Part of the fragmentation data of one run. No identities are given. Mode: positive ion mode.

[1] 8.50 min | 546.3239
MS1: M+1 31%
81.0636=113
149.9197=113
192.1559=113
198.1139=113
223.1370=113
343.1824=226
359.1009=97
360.1162=97
361.1945=97
362.1620=97
362.3947=97
363.8676=97
372.1903=113
413.9675=97
414.0961=97
414.6540=113
415.0061=97
415.2122=97
415.3440=97
416.7888=97
418.2245=113
421.6516=97
422.6710=97
422.9455=97
423.0611=97
437.1174=113
438.2465=113
451.2244=113
482.6788=113
487.1972=113
492.5598=113
496.1595=113
521.7434=113
529.2691=226
539.5940=113
546.3203=999

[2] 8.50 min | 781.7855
70.0662=666
84.0450=666
86.0995=333
93.9516=333
95.0816=333
104.0570=666
110.0753=666
197.1084=333
200.1904=333
210.2520=333
212.1412=333
229.1303=333
251.3092=333
260.1275=333
287.8880=333
389.7253=333
396.3927=333
425.2289=333
442.2745=333
468.2610=333
481.7407=333
482.7529=333
513.4432=333
524.8200=333
546.3235=999
582.2944=333
592.5434=333
606.0710=333
653.8221=333
678.3253=333
679.7865=333
682.6035=333
682.9156=666
702.9401=333
709.2999=333
781.7922=666

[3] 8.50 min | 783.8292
57.0794=333
58.9957=333
74.0624=666
77.0577=333
109.1454=333
128.1679=333
217.7993=333
246.0591=333
259.7921=333
270.0577=333
286.3069=333
324.8682=333
328.3859=333
336.7021=333
341.7157=666
421.9951=333
428.1843=333
483.9827=333
491.2756=333
533.6624=333
554.2919=333
562.4478=333
564.0388=333
569.3112=333
571.6005=333
583.7196=333
593.1115=333
597.0540=333
601.5058=333
625.7203=333
628.1202=333
630.3552=333
681.7336=333
682.4309=333
781.6468=999
781.8236=666

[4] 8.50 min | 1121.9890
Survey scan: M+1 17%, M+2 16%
104.8744=999
166.9358=500
204.2573=500
218.1333=500
223.2483=500
223.9270=500
227.0821=500
255.2074=500
306.6745=500
320.0581=500
329.0025=500
447.4796=500
468.5530=500
470.4044=500
481.2812=500
493.4772=500
512.0367=500
512.2339=500
512.6156=500
540.0087=500
558.0005=500
571.4862=500
680.4279=999
739.5627=500
750.5529=500
759.8799=500
765.1149=500
772.5344=500
781.2186=500
781.6625=500
781.9219=500
783.3254=500
783.6440=500
783.9077=500
855.6390=999
1040.4304=999

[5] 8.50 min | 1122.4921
94.0170=999
336.4184=999
366.1580=500
367.9269=500
369.7866=500
423.9577=999
504.0132=500
511.3278=999
512.7175=500
513.6503=500
516.4857=500
522.4659=500
542.3463=500
544.8004=500
551.8857=500
554.2885=500
564.6598=500
566.5448=500
576.0577=500
577.3199=500
577.9988=500
598.3561=500
608.2319=500
614.5319=500
616.1530=500
618.9749=500
620.8925=500
621.3127=500
635.5988=500
658.2820=500
667.3745=500
668.9838=500
772.7492=999
781.6468=999
783.9195=999
835.0009=999

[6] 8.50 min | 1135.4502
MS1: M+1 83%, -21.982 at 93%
170.9361=500
178.1883=500
179.2160=500
183.9389=500
190.8684=500
197.2011=500
207.1154=500
217.2210=500
221.0719=500
255.1535=500
326.1765=500
326.8546=999
327.6631=500
331.0910=500
336.1736=500
356.1243=999
377.4469=999
451.1915=500
454.0888=500
556.9055=500
580.9590=500
581.9858=500
702.7091=500
715.9966=500
725.6332=500
728.1074=500
739.5933=500
772.3469=999
781.7214=999
821.2425=500
824.3384=500
825.5898=500
917.8937=500
920.5440=500
921.4951=500
935.0555=500

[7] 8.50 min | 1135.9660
157.8390=999
164.8199=500
172.9798=500
202.9979=500
227.8515=500
238.0741=500
268.7084=500
286.9517=500
347.9974=500
389.3730=999
430.8609=500
500.1493=500
506.1672=500
526.2440=500
553.3228=500
554.0073=500
571.5803=500
581.9858=500
593.9846=500
599.4430=500
693.1044=999
700.0814=500
708.9257=500
713.3029=500
723.4882=500
723.6281=500
741.7581=500
747.1417=500
760.3914=999
765.4727=500
768.0449=500
781.7332=500
784.0099=500
1124.6252=999
1125.8793=999
1135.9695=999

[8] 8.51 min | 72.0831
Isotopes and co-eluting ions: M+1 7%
40.9045=285
42.0376=666
44.0111=285
47.0278=285
53.0075=285
54.0677=285
55.0559=285
56.0521=285
57.9053=285
58.0401=285
58.5735=285
58.8782=285
59.0596=285
59.3147=285
59.6931=285
59.8800=285
60.0628=285
60.5758=285
61.0558=285
61.5367=285
61.9541=333
62.4162=285
63.4990=285
63.9488=285
64.1310=285
64.3011=285
64.4138=333
64.5289=285
65.3318=285
65.7881=285
66.5323=285
68.0691=285
68.9287=285
72.0828=999

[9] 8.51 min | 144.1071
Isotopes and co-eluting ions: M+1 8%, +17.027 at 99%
84.0838=999

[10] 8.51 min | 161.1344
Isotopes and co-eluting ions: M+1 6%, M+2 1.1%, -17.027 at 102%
72.0828=999
84.0826=633

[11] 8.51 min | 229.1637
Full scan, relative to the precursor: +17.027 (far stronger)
42.0212=52
55.0570=52
70.0663=104
72.0816=999
84.0826=709
100.0819=104
111.0389=52
118.9130=52
138.0902=52
144.1113=52
146.9306=45
148.1939=45
149.0385=45
150.0921=45
151.0440=52
154.0660=45
154.9674=45
156.0927=45
159.8034=45
161.0120=45
164.8761=45
165.1162=45
166.0439=104
166.9397=45
167.1468=45
168.0656=45
173.0966=45
174.0075=45
183.1566=156
183.9925=52
187.8268=45
199.0451=52
200.1828=45
207.9681=45
216.7576=52
218.2561=52

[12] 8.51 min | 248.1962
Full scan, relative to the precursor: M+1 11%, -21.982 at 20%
43.0182=666
45.0275=333
59.0639=666
60.0813=333
70.0686=666
72.0828=666
82.0651=333
84.0813=333
93.0739=333
95.0625=333
100.0805=999
101.0840=666
102.0883=666
117.1115=333
118.1067=999
119.1092=666
124.0867=666
130.0876=333
131.9940=333
137.0681=666
139.0944=333
147.0839=333
150.0542=333
169.1020=285
169.9731=285
170.0867=285
175.0267=285
176.7900=285
179.1692=285
180.0243=285
181.0402=285
181.7860=285
184.0726=333
202.1142=666
212.1047=333
244.2046=333

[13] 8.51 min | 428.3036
136.0647=999
142.0889=97
330.0746=65
348.0845=97
428.3013=161

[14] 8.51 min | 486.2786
123.0790=500
136.0696=999
144.1889=500
151.0371=500
170.1600=500
175.1216=500
212.1170=999
299.2802=500
331.0736=428
331.9616=428
332.7712=428
333.2610=428
334.1108=428
348.0767=500
350.1143=500
355.9950=500
365.4490=500
367.2216=500
369.2469=500
373.1160=428
373.7733=428
374.0695=428
376.2744=428
377.8162=428
378.9370=428
379.7719=428
380.1910=500
381.3017=428
381.8177=428
383.0023=428
392.3744=500
427.2433=500
428.2838=500
461.5620=500
468.5660=500
477.7890=500

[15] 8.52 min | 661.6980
70.0698=999
72.0852=500
84.0478=500
86.0984=749
102.0599=749
104.0572=749
120.0836=500
129.1069=749
184.0802=500
186.1280=250
187.1495=500
196.1057=250
197.1304=500
201.1284=250
203.0323=250
211.1152=250
212.0617=250
229.1328=250
232.1143=250
242.1577=250
243.0924=250
244.0926=250
249.3107=250
260.1211=500
261.1671=250
275.8815=250
287.0474=250
310.1550=250
319.7143=250
330.8129=250
383.2113=250
486.2214=250
486.3299=500
495.3185=250
527.2996=250
563.9329=250

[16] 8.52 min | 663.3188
70.0663=666
72.0816=999
84.0529=666
86.1010=666
104.0586=999
120.0867=666
129.1069=666
136.0827=666
143.1193=666
187.1456=666
197.1304=333
200.2425=333
202.0103=333
202.2341=333
233.1003=333
237.9314=333
242.1642=333
246.2800=333
254.1224=333
255.7290=333
260.1166=666
292.7687=666
300.1342=666
344.1757=333
354.1703=333
357.2078=666
364.0130=333
370.1494=333
373.1703=333
374.2054=333
380.3719=333
428.0599=666
462.7947=666
510.8616=666
608.6558=666
622.3511=666

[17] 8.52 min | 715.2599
56.0521=182
70.0663=625
72.0804=551
74.0650=136
84.0826=404
86.0997=999
87.0556=136
101.0741=182
102.0599=227
104.0543=528
110.0740=136
129.1053=748
131.0849=91
136.0778=91
141.1055=91
142.1274=91
149.0763=136
157.1056=91
182.1405=91
187.1475=227
197.1344=136
201.1424=136
215.1406=136
229.1328=136
240.1455=136
243.0902=136
260.1211=309
310.1550=91
373.2029=227
374.2108=136
443.3162=136
546.7384=136
546.9191=136
661.4347=182
683.1665=136
704.4138=136

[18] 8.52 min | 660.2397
70.0639=538
72.0840=999
84.0813=403
86.0971=538
102.0599=538
104.0615=269
110.0725=269
129.1085=269
186.1376=135
187.1591=135
203.0844=135
210.0975=135
214.1605=135
223.8391=269
228.1532=135
230.1359=135
240.1302=135
242.1577=269
242.8974=135
251.1025=135
260.1279=135
273.8079=135
278.2559=135
300.1317=269
363.1716=135
373.2111=135
393.1013=135
439.2422=135
459.2310=135
460.3219=135
461.0308=269
476.7513=135
480.3113=135
524.3123=269
542.3112=135
572.3879=269

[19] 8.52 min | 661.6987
56.0500=599
70.0663=599
72.0816=799
84.0478=799
86.0997=599
87.0543=400
101.0769=400
102.0599=400
104.0543=799
120.0867=400
129.1037=599
177.9223=400
181.1026=599
185.0960=200
186.1300=200
187.1475=999
191.8057=200
195.1209=200
206.1198=200
209.0863=200
215.1529=400
255.1585=200
257.7692=200
260.1143=400
280.1533=200
300.1220=400
360.2395=200
391.2005=200
392.7447=200
422.8768=200
514.2820=400
521.2853=200
521.6576=400
591.3374=400
606.9096=400
656.7156=400

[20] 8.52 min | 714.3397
70.0651=346
72.0828=962
84.0465=370
86.0971=449
102.0570=999
104.0543=434
120.0852=146
129.1069=243
149.0814=195
152.0838=97
157.0651=97
175.0825=97
181.0988=97
183.1167=97
185.0960=97
186.1300=97
187.1533=345
201.1224=146
209.1005=146
215.1509=97
229.1243=146
243.0902=243
260.1166=625
373.2138=243
425.2586=97
430.2522=97
443.2600=97
546.1307=195
556.6610=146
570.0334=195
602.3860=146
619.3641=146
653.9885=243
654.1970=146
682.6634=146
682.9204=146

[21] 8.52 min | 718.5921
72.0864=666
86.1010=999
104.0515=666
129.1037=666
149.0831=666
168.1294=333
174.0538=333
212.9139=333
216.1497=333
219.1436=333
228.0662=333
229.1264=666
260.1143=999
381.7381=333
384.6846=333
406.4962=333
441.1558=333
441.2886=333
442.2693=333
520.2911=666
546.1307=333
546.3277=333
546.5248=333
564.0264=333
585.2733=333
589.3365=333
598.4637=333
601.3414=333
602.3688=333
602.6965=333
607.7339=666
636.3157=333
653.9885=666
654.1826=666
697.4338=666
711.4286=666

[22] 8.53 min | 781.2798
72.0875=400
86.1010=400
87.0608=400
102.0584=400
104.0558=999
136.0778=400
177.8848=400
200.8395=599
216.1022=400
260.1098=999
261.1194=400
315.8612=400
354.7524=400
503.0238=400
507.2532=400
527.3222=400
602.3723=599
664.0324=400
678.4106=400
682.4174=599
682.6523=400
682.9094=799
683.1665=400
710.5967=400
716.4680=400
718.4216=400
726.4220=400
726.6455=599
728.9734=400
729.2125=400
731.6357=400
738.9908=400
754.3784=400
768.7435=400
769.4763=400
771.8171=400

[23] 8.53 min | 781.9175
56.0521=45
70.0651=67
72.0828=67
84.0838=45
86.0997=67
86.9127=45
102.0556=67
104.0572=67
110.0769=45
129.1021=67
151.0699=45
186.1338=45
187.1591=45
243.0836=45
260.1189=234
316.1960=45
373.2111=45
427.2026=45
445.5056=45
480.2558=45
592.9276=45
635.7309=45
661.4275=67
669.1812=45
670.3851=67
679.4066=45
682.3990=45
682.6597=67
682.9204=67
683.1702=45
683.4016=45
683.8867=45
710.9376=45
779.2296=67
780.1008=67
781.9114=999

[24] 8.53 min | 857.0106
70.0651=59
102.0584=118
260.1121=148
354.7551=59
382.8042=59
522.8588=59
552.2003=59
602.3585=89
602.7172=59
602.9208=59
603.0485=59
611.3806=59
635.3979=118
635.7451=59
647.2135=59
669.4103=59
670.1995=59
678.4106=197
678.7364=188
679.0770=89
679.4176=59
682.6634=59
682.9094=118
700.0937=59
725.9524=59
769.6361=59
780.1832=59
781.8249=999
782.0135=59
812.8281=59
817.1049=148
817.2254=244
817.3700=118
817.4785=272
830.9867=89
854.7691=89

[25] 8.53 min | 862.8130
47.0162=56
98.8666=56
456.1643=56
645.0380=56
682.9204=56
747.4580=56
829.4236=56
853.7176=56
855.5048=56
857.3062=999
857.6066=56
862.8000=112

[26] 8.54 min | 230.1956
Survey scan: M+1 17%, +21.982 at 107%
44.0419=64
47.0355=64
61.0460=64
70.0663=192
71.0544=64
82.0690=192
84.0851=677
86.0997=64
100.0439=64
112.9112=64
116.0751=128
117.1009=64
142.0922=999
144.1079=128
146.1395=55
151.0717=55
153.1464=55
153.9736=55
156.1120=55
156.8750=128
157.1057=55
160.8926=55
162.0033=55
162.1876=55
163.1178=64
163.8294=55
164.0867=55
164.9700=55
165.1325=55
167.8817=64
173.9834=64
175.1346=128
177.0817=64
184.0650=64
208.0978=64
215.2746=64

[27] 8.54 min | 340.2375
41.0368=84
70.0651=167
71.0402=84
82.0677=167
86.0997=545
97.0085=84
104.1132=84
107.9245=84
131.0206=84
162.9509=84
166.0566=84
184.0784=167
185.0827=84
207.0996=84
218.9252=167
226.1093=84
227.1143=84
229.1627=84
236.9288=167
238.0073=84
238.2046=72
244.9299=84
249.0557=84
252.8493=84
260.0691=84
262.1333=84
262.9576=999
263.2129=84
265.9973=84
267.0895=84
280.9608=84
282.0312=84
291.7092=84
299.2414=84
305.1290=84
322.0329=418

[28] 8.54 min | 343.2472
58.0648=400
60.0835=200
63.0340=200
70.0710=200
72.0840=200
84.0800=400
86.0971=400
89.9909=200
97.0321=400
98.9589=200
100.0833=400
100.8552=200
101.0261=200
102.9249=200
120.0898=200
128.0806=599
136.9366=200
167.0977=200
169.1404=599
169.8467=200
197.1364=200
201.1284=200
207.1178=400
214.9551=200
215.1488=400
216.9439=200
219.8641=200
222.9380=200
236.9201=200
240.2435=400
245.0575=200
249.7659=200
256.1697=200
262.9599=200
264.9852=200
343.2482=999

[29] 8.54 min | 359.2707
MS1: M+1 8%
64.0838=63
72.0816=189
85.0635=63
86.0919=63
92.0490=63
95.9828=63
110.0666=63
122.1624=63
136.8840=63
139.9560=63
141.0304=63
142.0939=63
143.0840=126
150.9214=63
154.0922=126
160.9193=63
168.0055=63
168.1403=63
170.0922=63
175.1179=63
175.7899=63
181.0705=63
184.0784=252
185.0770=189
204.1272=63
205.8778=63
216.1642=63
218.1109=63
229.1669=63
230.1658=63
231.1711=126
235.2208=63
239.0926=63
243.1735=63
280.1557=126
359.2667=999

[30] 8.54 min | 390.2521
44.0652=333
55.0549=333
76.0839=333
84.0813=999
85.0726=333
124.0930=333
129.0463=333
134.0396=333
139.9045=333
141.0137=333
148.8533=333
152.0579=333
168.7897=333
172.8914=333
173.8407=333
179.0752=333
182.8943=333
185.0846=333
192.7724=333
217.2193=333
218.2583=333
230.1573=333
240.9476=666
271.2721=333
275.9282=333
276.9189=333
284.0930=333
291.7716=333
302.1316=333
319.1743=999
330.9484=333
344.4130=333
350.2169=333
355.0702=333
359.1415=666
373.2274=999

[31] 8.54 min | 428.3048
136.0663=999
348.0977=75
428.2985=75

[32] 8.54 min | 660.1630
44.0493=154
56.0521=231
70.0663=999
72.0792=385
84.0478=308
86.0971=561
87.1028=154
102.0585=308
104.0558=308
121.0837=154
129.1021=385
136.0647=385
157.1004=154
183.9030=77
185.0922=154
186.1051=77
187.1553=231
188.1506=154
203.0784=77
215.1406=77
228.7437=77
230.1295=77
231.9025=77
232.1144=77
260.1166=308
261.1217=308
262.1173=154
291.2509=154
373.2030=231
435.1460=154
442.3078=154
443.3222=231
456.2964=231
510.8458=154
533.4751=154
603.0452=154

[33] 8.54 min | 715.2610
70.0663=999
72.0804=860
84.0478=726
86.0971=979
102.0556=919
104.0572=556
110.0770=188
116.0766=188
129.1021=470
130.1101=188
136.0778=282
157.0687=188
183.1205=188
186.1377=188
187.1495=282
197.1462=188
199.0788=188
201.1304=376
203.0764=188
209.1026=188
211.1173=188
215.1530=188
228.1447=188
229.1286=188
243.0858=188
244.0970=188
260.1189=470
300.1245=282
323.1587=188
340.1619=188
342.2205=188
373.2111=282
395.2079=188
603.0383=282
654.3912=282
661.9409=282

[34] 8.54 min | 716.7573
56.0510=270
70.0675=270
72.0816=360
84.0478=180
86.0984=999
87.0569=180
102.0585=180
104.0544=560
110.0740=180
129.1069=270
149.0814=180
157.1039=180
201.1304=180
233.1733=180
243.0924=270
260.1234=360
373.1731=180
374.2163=180
389.2378=180
442.3197=90
458.2830=90
460.7412=90
467.3105=90
468.8216=90
476.6593=90
477.3008=90
478.3022=90
478.4774=90
479.7048=90
496.1979=90
528.5461=180
546.5217=180
653.3958=180
654.4847=180
662.3604=180
682.9205=180

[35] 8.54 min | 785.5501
86.0997=999
157.0757=333
201.0208=333
201.1484=333
204.9533=333
211.1234=333
229.2542=333
260.1212=666
388.2846=333
396.0521=333
421.1764=333
429.1714=333
441.8410=333
443.8668=333
562.4556=333
574.5250=333
576.6391=333
588.9784=333
589.8382=333
594.4070=333
604.8445=666
633.6527=333
656.3844=666
682.6599=666
704.3356=333
711.6237=333
711.9048=333
713.5407=333
715.0770=333
715.4265=666
715.6558=333
716.3515=333
716.5020=333
716.7502=666
733.2638=666
768.1710=666

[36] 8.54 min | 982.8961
108.0077=999
216.0176=999
216.8963=500
218.2790=500
228.2551=500
249.1200=500
251.9629=500
260.2028=500
264.7656=500
270.0906=500
273.1642=500
283.2599=500
291.7548=500
296.1256=500
298.8088=500
310.8831=500
311.2375=500
422.0305=999
441.2061=500
446.3604=500
454.3951=500
467.2103=500
470.4937=500
474.3456=500
479.8094=500
487.7256=500
488.9679=500
495.4156=500
505.7256=500
511.9168=999
519.6279=500
567.4661=999
664.9309=999
726.8692=999
785.8265=999
907.4045=999

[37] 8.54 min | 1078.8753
185.9211=500
189.8295=500
225.8241=999
236.2263=500
257.1536=500
259.2832=500
272.9552=500
369.2361=500
371.4403=500
381.8947=500
416.3736=999
420.9659=500
425.7051=500
469.8994=500
526.7545=500
527.3868=500
674.4340=500
685.3135=500
702.7663=999
705.2497=500
712.7375=500
716.4042=500
716.5885=500
716.7427=500
723.6181=500
784.1098=999
785.4720=999
789.6645=500
797.8804=500
798.3806=500
849.7147=500
859.5256=500
929.5090=500
944.7040=500
954.7867=500
954.8952=500

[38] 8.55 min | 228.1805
70.0698=749
72.0840=500
95.0639=999
96.0696=250
98.9519=250
109.9973=250
111.0671=250
112.0601=250
114.9031=250
115.0945=250
119.9220=250
120.8626=250
121.0172=250
122.8390=250
124.8832=250
125.0403=500
133.1624=250
136.0926=250
137.0386=250
138.1051=250
140.9837=250
144.8732=250
145.0204=250
151.0026=250
151.9591=250
157.1039=500
164.0633=250
166.1526=250
167.1196=250
169.1057=250
169.9621=250
172.1826=250
183.0806=250
184.1756=250
187.0303=250
195.9267=250

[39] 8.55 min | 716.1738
56.0489=353
61.0097=353
69.0734=353
70.0710=529
72.0828=882
84.0851=353
86.0971=705
101.1080=353
102.0570=882
104.0572=974
129.1069=529
149.0849=353
157.1021=529
184.1165=353
185.0942=353
186.1319=353
187.1553=529
197.1383=353
201.1344=353
203.0764=353
229.1180=353
234.1809=353
242.1599=529
243.0990=529
260.1121=999
261.1172=353
262.0923=353
347.0235=353
357.2025=353
373.2220=353
408.4935=353
438.0796=353
515.9981=353
546.1307=353
546.3311=353
661.4276=529

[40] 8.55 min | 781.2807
72.0852=399
104.0558=999
113.0367=399
129.1117=399
149.0780=599
187.1456=399
201.1324=399
229.1286=599
243.0858=399
245.9757=399
260.1189=799
261.1217=399
301.1114=399
373.2057=599
518.4464=399
535.1871=399
567.0009=399
586.4572=399
604.1604=399
635.3873=399
635.7310=399
651.9273=399
661.4348=399
678.4180=399
682.4065=799
682.6635=599
682.9132=399
685.7330=399
697.4487=399
710.0912=399
716.2574=399
716.4305=599
716.6035=399
728.8711=599
728.9926=599
729.2164=599

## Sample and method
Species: Homo sapiens
Acquired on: ABI Sciex 6600 TripleTOF
Preparation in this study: Cells extracted with acetonitrile:methanol:water 2:2:1 with labeled internal standards, homogenized, sonicated, dried, reconstituted in 50% acetonitrile; HILIC (BEH Amide) UPLC with TripleTOF 6600 IDA, positive mode.
Material: breast cancer cells
Genotype: YEATS4 knockdown
Strain: MCF-7
This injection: chromatography: Reversed phase; ACQUITY UPLC BEH Amide (100 x 2.1mm,1.7um)
Study: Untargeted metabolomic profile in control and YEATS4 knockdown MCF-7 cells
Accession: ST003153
